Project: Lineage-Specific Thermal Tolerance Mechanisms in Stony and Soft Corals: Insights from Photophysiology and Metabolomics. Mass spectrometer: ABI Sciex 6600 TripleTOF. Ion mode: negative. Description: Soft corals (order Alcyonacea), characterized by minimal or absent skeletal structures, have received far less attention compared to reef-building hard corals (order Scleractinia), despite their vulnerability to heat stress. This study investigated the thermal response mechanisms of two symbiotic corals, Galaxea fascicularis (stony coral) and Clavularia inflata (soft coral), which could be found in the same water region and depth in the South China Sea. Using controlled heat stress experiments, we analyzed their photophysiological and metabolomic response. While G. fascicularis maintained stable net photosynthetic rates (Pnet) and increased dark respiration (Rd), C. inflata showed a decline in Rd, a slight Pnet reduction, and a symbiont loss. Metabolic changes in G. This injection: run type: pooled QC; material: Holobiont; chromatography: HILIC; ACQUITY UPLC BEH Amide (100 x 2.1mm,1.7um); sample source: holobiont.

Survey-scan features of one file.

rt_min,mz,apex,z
2.84,553.269,2.9e6,-
2.84,256.767,9.4e5,-
2.84,86.001,7.2e5,-
2.85,281.162,8.7e5,-
2.85,240.063,8.5e5,-
2.86,673.171,2.3e6,1
2.86,354.986,6.4e5,-
2.87,194.046,7.1e6,1
2.87,97.029,4.8e6,-
2.87,186.041,4.1e6,-
2.87,270.110,3.7e6,-
2.87,302.088,1.6e6,-
2.87,166.015,1.4e6,-
2.87,716.177,1.2e6,-
2.87,244.066,1.0e6,-
2.87,718.176,7.0e5,-
2.88,159.030,1.4e7,1
2.88,527.253,1.1e7,1
2.88,243.099,2.2e6,-
2.88,409.311,1.8e6,-
2.88,325.202,7.8e5,-
2.88,254.151,6.1e5,-
2.89,678.415,8.5e6,1
2.89,453.334,7.5e6,1
2.89,628.422,7.1e6,1
2.89,658.172,6.0e6,1
2.89,177.041,5.9e6,-
2.89,171.008,4.2e6,-
2.89,84.009,2.7e6,-
2.89,204.051,2.5e6,-
2.89,136.028,1.9e6,-
2.89,243.029,1.5e6,-
2.89,173.005,1.5e6,-
2.89,722.319,1.4e6,-
2.90,301.104,3.3e6,-
2.90,219.081,1.4e6,-
2.90,258.098,1.4e6,-
2.90,720.302,7.2e5,-
2.90,507.218,7.2e5,-
2.90,242.032,6.7e5,-
2.91,360.040,5.0e6,1
2.91,838.007,1.2e6,-
2.91,215.014,9.5e5,-
2.91,500.988,6.3e5,-
2.91,836.675,6.2e5,-
2.92,392.110,9.8e5,-
2.92,1051.351,6.9e5,-
2.94,253.029,4.9e6,1
2.94,202.036,1.3e6,-
2.95,197.808,1.4e7,-
2.95,195.811,1.2e7,-
2.95,199.805,6.7e6,-
2.95,142.973,3.4e6,-
2.95,486.250,3.3e6,1
2.95,345.130,2.3e6,-
2.95,229.083,1.3e6,-
2.95,435.118,1.1e6,-
2.95,256.094,9.5e5,-
2.95,297.019,9.0e5,-
2.95,691.301,7.7e5,-
2.95,403.262,7.5e5,-
2.95,784.338,7.2e5,-
2.95,1050.021,6.7e5,-
2.96,85.029,2.7e6,-
2.96,945.511,8.4e5,-
2.96,147.030,7.8e5,-
2.97,129.019,8.4e6,1
2.97,389.210,2.1e6,-
2.97,173.009,1.7e6,-
2.97,376.945,1.7e6,-
2.97,378.943,1.6e6,-
2.97,309.207,9.8e5,-
2.97,115.004,7.5e5,-
2.97,453.069,6.6e5,-
2.97,74.940,6.2e5,-
2.98,359.146,3.6e6,1
2.98,424.931,2.6e6,-
2.98,87.973,1.7e6,-
2.98,837.507,8.2e5,-
2.98,336.084,7.7e5,-
2.98,356.983,7.3e5,-
2.98,982.012,6.9e5,-
2.98,181.062,6.2e5,-
2.99,103.015,5.0e6,-
2.99,659.158,1.7e6,-
2.99,366.131,1.5e6,-
2.99,89.970,1.3e6,-
2.99,661.154,1.1e6,-
2.99,944.012,1.0e6,-
2.99,945.011,9.8e5,-
2.99,980.014,8.2e5,-
2.99,694.002,7.2e5,-
2.99,208.062,7.2e5,-
2.99,497.660,7.0e5,-
2.99,166.026,6.3e5,-
2.99,783.672,6.2e5,-
3.00,657.140,1.4e6,1
3.01,429.297,6.2e6,1
3.01,132.868,3.3e6,-
3.01,302.066,2.3e6,-
3.01,125.012,2.1e6,-
3.01,390.050,1.5e6,-
3.01,706.238,1.5e6,1
3.01,508.378,1.4e6,-
3.01,283.243,1.2e6,-
3.01,981.346,1.0e6,-
3.01,148.077,7.9e5,-
3.01,355.984,7.9e5,-
3.01,269.078,7.8e5,-
3.01,279.099,6.8e5,-
3.01,219.081,6.5e5,-
3.02,138.020,9.8e6,-
3.02,501.286,8.1e6,1
3.02,165.031,8.1e6,-
3.02,193.979,2.3e6,-
3.02,110.025,2.1e6,-
3.02,552.310,2.1e6,-
3.02,620.381,2.0e6,-
3.02,602.302,1.9e6,-
3.02,276.063,1.8e6,-
3.02,604.301,1.7e6,-
3.02,322.105,1.6e6,-
3.02,194.046,1.6e6,-
3.02,654.295,1.6e6,1
3.02,287.054,1.4e6,-
3.02,465.299,1.0e6,-
3.02,656.246,9.7e5,-
3.02,304.063,9.0e5,-
3.02,603.365,8.0e5,-
3.02,692.256,7.6e5,-
3.02,632.313,7.4e5,-
3.02,319.070,6.4e5,-
3.02,943.015,6.4e5,-
3.02,515.993,6.3e5,-
3.02,658.241,6.3e5,-
3.02,837.341,6.1e5,-
3.02,124.004,6.1e5,-
3.04,197.808,1.4e7,-
3.04,195.811,1.1e7,-
3.04,199.805,7.7e6,-
3.04,140.976,3.3e6,-
3.04,196.062,2.9e6,-
3.04,162.839,2.5e6,-
3.04,1052.016,1.2e6,1
3.04,694.668,1.1e6,-
3.04,946.010,9.2e5,1
3.04,560.166,9.2e5,-
3.04,139.040,6.8e5,-
3.04,577.302,6.1e5,-
3.05,128.010,2.7e6,-
3.05,144.970,1.2e6,-
3.05,248.952,1.2e6,-
3.05,415.281,1.1e6,-
3.05,838.506,7.5e5,-
3.05,980.680,6.3e5,-
3.05,148.040,6.3e5,-
3.06,492.346,1.0e7,1
3.06,70.946,4.1e6,-
3.06,153.032,4.1e6,-
3.06,72.943,2.9e6,-
3.06,130.051,2.0e6,-
3.06,246.955,1.8e6,-
3.06,283.040,1.6e6,-
3.06,462.990,7.6e5,-
3.07,167.046,9.7e6,1
3.07,251.079,5.4e6,1
3.07,195.976,2.7e6,-
3.07,498.991,8.6e5,-
3.07,837.007,7.4e5,-
3.07,328.484,7.1e5,-
3.08,478.331,7.7e6,1
3.08,331.115,3.4e6,-
3.08,134.865,2.4e6,-
3.08,181.026,8.5e5,-
3.08,839.004,8.5e5,2
3.08,253.047,8.2e5,-
3.08,695.335,7.5e5,-
3.08,695.999,7.3e5,-
3.08,330.481,7.2e5,-
3.08,225.052,6.4e5,-
3.09,112.999,8.7e6,-
3.09,253.029,4.1e6,1
3.09,115.040,1.5e6,-
3.09,136.863,1.0e6,-
3.09,840.004,9.3e5,-
3.09,329.483,8.9e5,-
3.10,101.024,7.6e6,-
3.10,346.024,6.2e6,-
3.10,551.244,4.7e6,1
3.10,88.004,4.5e6,-
3.10,117.020,1.5e6,-
3.11,75.009,9.0e6,-
3.11,474.344,6.5e6,1
3.11,524.336,5.2e6,1
3.11,112.015,4.9e6,-
3.11,232.971,4.9e6,1
3.11,574.215,3.2e6,-
3.11,161.036,3.1e6,-
3.11,252.063,2.8e6,-
3.11,376.035,2.8e6,-
3.11,162.031,2.4e6,-
3.11,145.014,2.3e6,-
3.11,522.274,2.2e6,-
3.11,576.213,1.9e6,-
3.11,558.238,1.9e6,-
3.11,560.235,1.7e6,1
3.11,167.021,1.2e6,-
3.11,198.954,1.1e6,-
3.11,158.939,1.0e6,-
3.11,85.001,9.8e5,-
3.11,138.031,8.2e5,-
3.11,142.051,8.1e5,-
3.11,160.040,6.1e5,-
3.12,180.016,1.4e7,-
3.12,180.030,8.3e6,-
3.12,226.072,6.3e6,-
3.12,500.279,5.3e6,1
3.12,98.025,3.9e6,-
3.12,120.009,3.7e6,-
3.12,552.310,2.8e6,1
3.12,134.884,2.8e6,-
3.12,179.032,2.4e6,-
3.12,308.089,2.0e6,-
3.12,602.303,1.7e6,-
3.12,297.040,1.7e6,-
3.12,263.031,1.4e6,-
3.12,204.825,1.3e6,-
3.12,294.073,1.3e6,-
3.12,303.233,1.3e6,-
3.12,137.892,1.2e6,-
3.12,256.023,1.2e6,-
3.12,361.126,1.0e6,-
3.12,483.309,1.0e6,-
3.12,111.031,8.6e5,-
3.12,542.240,6.6e5,-
3.13,91.030,1.1e7,-
3.13,155.911,1.0e7,-
3.13,450.299,8.2e6,1
3.13,486.250,2.9e6,-
3.13,116.929,2.3e6,-
3.13,156.912,2.2e6,-
3.13,118.965,2.1e6,-
3.13,256.767,2.0e6,-
3.13,273.939,1.8e6,-
3.13,262.784,1.8e6,-
3.13,258.764,1.6e6,-
3.13,126.031,1.3e6,-
3.13,123.902,1.2e6,-
3.13,260.787,1.1e6,-
3.13,210.089,1.1e6,-
3.13,231.018,1.0e6,-
3.13,202.828,8.1e5,-
3.13,78.919,7.7e5,-
3.13,240.088,7.6e5,-
3.13,171.832,7.1e5,-
3.13,154.051,7.0e5,-
3.13,97.004,6.5e5,-
3.15,136.892,9.8e6,-
3.15,157.908,8.1e6,1
3.15,135.020,6.8e6,-
3.15,135.895,3.5e6,-
3.15,168.914,3.4e6,-
3.15,174.044,3.2e6,-
3.15,182.930,3.0e6,-
3.15,170.911,2.2e6,-
3.15,157.052,1.9e6,-
3.15,132.900,1.7e6,-
3.15,154.934,1.6e6,-
3.15,178.927,1.5e6,-
3.15,152.937,1.5e6,-
3.15,238.012,1.2e6,-
3.15,169.834,1.1e6,-
3.15,205.946,1.0e6,-
3.15,230.997,9.7e5,-
3.15,112.923,9.3e5,-
3.15,209.082,8.8e5,-
3.15,167.837,8.3e5,-
3.15,163.840,7.9e5,-
3.15,159.845,6.8e5,-
3.15,165.837,6.7e5,-
3.15,120.962,6.4e5,-
3.15,173.036,6.2e5,-
3.15,161.842,6.2e5,-
3.16,79.030,6.2e6,-
3.16,103.015,5.7e6,-
3.16,114.020,2.1e6,-
3.16,436.284,1.4e6,-
3.16,176.981,1.4e6,-
3.16,194.956,1.3e6,-
3.16,180.924,1.2e6,-
3.16,246.990,8.5e5,-
3.16,141.895,7.8e5,-
3.16,171.889,7.3e5,-
3.16,121.041,7.3e5,-
3.16,178.978,6.8e5,-
3.16,140.047,6.3e5,-
3.17,151.015,9.6e6,1
3.17,192.959,3.4e6,-
3.17,279.970,2.1e6,-
3.17,153.067,1.6e6,-
3.17,139.897,1.5e6,-
3.17,226.972,9.6e5,-
3.17,256.946,8.6e5,-
3.18,153.869,2.3e6,-
3.18,268.929,2.0e6,-
3.18,155.866,1.6e6,-
3.18,302.986,7.1e5,-
3.18,242.949,6.5e5,-
3.18,159.068,6.4e5,-
3.18,270.926,6.4e5,-
3.19,292.973,3.4e6,1
3.19,428.964,3.1e6,-
3.19,216.987,3.0e6,-
3.19,450.945,2.6e6,-
3.19,105.046,2.5e6,-
3.19,412.986,2.2e6,1
3.19,94.030,1.8e6,-
3.19,434.967,1.7e6,-
3.19,655.519,1.3e6,1
3.19,124.004,1.1e6,-
3.19,191.007,1.0e6,-
3.19,508.378,9.7e5,-
3.19,266.994,8.1e5,-
3.19,196.002,6.9e5,-
3.20,91.030,1.1e7,-
3.20,276.995,3.2e6,1
3.21,641.503,1.0e7,1
3.21,551.383,6.1e6,1
3.21,544.354,4.5e6,1
3.21,115.051,3.1e6,-
3.21,128.968,2.6e6,-
3.21,486.250,1.1e6,-
3.21,84.028,1.1e6,-
3.21,86.001,9.5e5,-
3.21,476.352,6.8e5,-
3.22,71.014,8.3e6,1
3.22,112.015,4.3e6,-
3.22,113.036,2.7e6,-
3.22,122.000,1.9e6,-
3.22,627.488,1.5e6,1
3.22,580.399,1.4e6,-
3.22,506.362,1.1e6,-
3.23,116.025,6.2e6,-
3.23,500.279,4.8e6,1
3.23,554.383,2.7e6,1
3.23,193.000,6.5e5,-
3.24,126.971,7.5e6,-
3.24,480.346,5.0e6,1
3.24,159.030,4.1e6,1
3.24,299.034,2.3e6,-
3.24,229.003,1.8e6,-
3.24,279.039,1.1e6,-
3.24,537.368,9.6e5,-
3.24,155.036,7.5e5,-
3.24,213.025,6.9e5,-
3.24,183.068,6.7e5,-
3.24,975.488,6.4e5,1
3.26,224.033,1.0e7,1
3.26,186.041,1.7e6,-
3.26,255.233,1.5e6,-
3.26,283.264,6.8e5,-
3.27,87.020,8.1e6,-
3.27,448.320,6.6e6,1
3.27,82.030,4.4e6,-
3.27,540.368,2.1e6,1
3.27,939.511,7.9e5,1
3.27,523.352,7.9e5,-
3.27,208.000,7.1e5,-
3.28,106.041,8.8e6,-
3.28,90.010,4.3e6,-
3.28,478.294,2.8e6,1
3.28,117.021,2.3e6,-
3.28,342.069,1.1e6,-
3.28,322.105,8.7e5,-
3.28,276.063,8.4e5,-
3.28,120.031,6.6e5,-
3.29,160.025,4.0e6,-
3.29,242.025,2.8e6,-
3.29,100.004,2.5e6,-
3.29,192.030,1.1e6,-
3.29,132.057,8.7e5,-
3.29,116.035,8.6e5,-
3.30,452.279,8.3e5,-
3.30,144.057,6.9e5,-
3.31,134.036,2.1e6,-
3.31,92.033,7.5e5,-
3.32,425.375,3.7e6,1
3.32,452.315,2.3e6,-
3.32,671.514,2.2e6,1
3.32,120.057,2.1e6,-
3.32,143.071,8.1e5,-
3.32,241.031,6.9e5,-
3.32,211.995,6.3e5,-
3.33,110.036,7.1e6,-
3.33,177.041,1.8e6,-
3.33,156.057,9.0e5,-
3.34,79.030,6.1e6,-
3.34,657.498,5.6e6,1
3.34,195.066,1.7e6,-
3.36,411.359,1.7e6,-
